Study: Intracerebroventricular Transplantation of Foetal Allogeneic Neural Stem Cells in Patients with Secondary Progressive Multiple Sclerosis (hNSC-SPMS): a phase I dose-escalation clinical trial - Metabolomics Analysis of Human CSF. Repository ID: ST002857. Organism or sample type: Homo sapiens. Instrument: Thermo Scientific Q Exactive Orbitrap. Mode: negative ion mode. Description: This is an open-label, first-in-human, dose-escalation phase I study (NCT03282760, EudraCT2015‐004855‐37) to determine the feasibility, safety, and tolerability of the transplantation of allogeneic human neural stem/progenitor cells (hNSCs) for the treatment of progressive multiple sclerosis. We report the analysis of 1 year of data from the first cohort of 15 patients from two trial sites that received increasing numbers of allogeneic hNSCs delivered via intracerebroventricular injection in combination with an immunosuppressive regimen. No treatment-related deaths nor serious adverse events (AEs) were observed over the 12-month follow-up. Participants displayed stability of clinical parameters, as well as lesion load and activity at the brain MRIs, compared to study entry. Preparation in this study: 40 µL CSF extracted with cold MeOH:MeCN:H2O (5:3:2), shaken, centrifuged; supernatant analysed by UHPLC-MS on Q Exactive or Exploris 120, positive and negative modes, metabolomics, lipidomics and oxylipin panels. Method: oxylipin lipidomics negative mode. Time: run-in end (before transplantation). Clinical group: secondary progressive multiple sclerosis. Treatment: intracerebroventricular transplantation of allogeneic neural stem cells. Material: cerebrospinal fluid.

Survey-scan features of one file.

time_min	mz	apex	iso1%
0.41	106.0398	1.6e6	6
0.41	148.0507	3.5e5	-
0.42	134.0349	3.1e5	6
0.54	288.9368	8.9e5	-
0.54	275.9063	5.5e5	-
0.54	276.9141	3.7e5	12
0.55	304.9091	7.6e5	17
0.55	156.9984	5.8e5	10
0.55	270.9800	5.8e5	29
0.55	402.9171	3.2e5	31
0.55	131.9834	3.2e5	-
0.56	171.0142	4.4e5	12
0.56	272.9592	9.2e6	30
0.56	130.9825	2.4e6	2
0.56	386.9397	1.7e6	-
0.56	387.9408	7.6e5	-
0.56	388.9367	7.1e5	28
0.56	262.9304	4.7e5	23
0.56	284.9956	3.6e5	26
0.56	148.9488	3.5e5	-
0.56	500.9204	3.2e5	-
0.57	244.9640	1.7e6	25
0.58	158.9776	6.5e6	13
0.58	340.9466	4.2e5	28
0.59	408.9340	1.0e6	31
0.59	476.9214	7.3e5	34
0.59	544.9088	6.7e5	32
0.59	226.9656	6.2e6	12
0.59	394.8906	6.8e5	9
0.59	612.8963	6.0e5	38
0.59	680.8838	4.8e5	37
0.59	748.8711	3.3e5	37
0.60	362.9409	7.1e6	17
0.60	294.9534	5.2e6	15
0.60	430.9281	2.2e6	23
0.60	171.0265	4.0e5	-
0.60	326.9033	3.6e5	-
0.60	566.9032	2.3e6	23
0.60	634.8907	1.9e6	24
0.60	498.9158	1.9e6	21
0.60	702.8783	1.5e6	24
0.60	770.8658	1.2e6	25
0.61	781.8629	3.3e5	-
0.61	452.9227	1.2e7	9
0.61	384.9353	1.2e7	7
0.61	520.9100	1.2e7	9
0.61	588.8976	1.2e7	11
0.61	656.8853	6.9e6	12
0.61	724.8728	5.5e6	12
0.61	792.8603	3.9e6	14
0.61	758.8669	6.3e5	-
0.61	604.8718	5.3e5	-
0.61	740.8466	4.0e5	-
0.61	672.8592	3.9e5	-
0.62	248.9602	1.9e7	5
0.62	316.9478	1.9e7	6
0.62	112.9842	1.5e7	2
0.62	180.9721	5.0e6	4
0.62	536.8841	4.8e5	-
0.62	468.8964	3.2e5	-
0.62	510.8813	2.8e6	-
0.62	374.9065	2.7e6	-
0.62	442.8940	2.6e6	-
0.62	254.9168	2.4e6	-
0.62	186.9287	1.9e6	-
0.62	322.9043	1.3e6	-
0.62	390.8917	8.8e5	-
0.62	376.9036	8.2e5	-
0.62	444.8907	7.5e5	-
0.62	458.8795	7.0e5	-
0.62	292.9869	3.1e5	-
0.63	296.8903	5.6e6	-
0.63	238.9314	5.1e6	-
0.63	306.9192	4.8e6	-
0.63	298.8873	3.6e6	-
0.63	364.8777	1.9e6	-
0.63	240.9285	1.8e6	-
0.63	170.9433	1.4e6	-
0.63	308.9162	1.4e6	-
0.63	550.7796	1.2e6	-
0.63	352.9121	8.9e5	-
0.63	284.9247	8.2e5	-
0.63	244.8879	7.2e5	-
0.63	172.9403	4.3e5	-
0.63	288.8586	6.2e6	-
0.63	286.8615	6.2e6	-
0.63	102.9554	5.1e6	-
0.63	228.9025	3.7e6	-
0.63	230.8996	2.5e6	-
0.63	104.9525	1.9e6	-
0.63	290.8557	1.9e6	-
0.63	354.8490	1.5e6	-
0.63	356.8460	1.4e6	-
0.63	216.9367	1.2e6	-
0.63	598.7095	1.1e6	-
0.63	540.7508	1.1e6	-
0.63	422.8365	1.0e6	-
0.63	474.7601	9.8e5	-
0.63	470.7662	9.6e5	-
0.63	424.8335	9.2e5	-
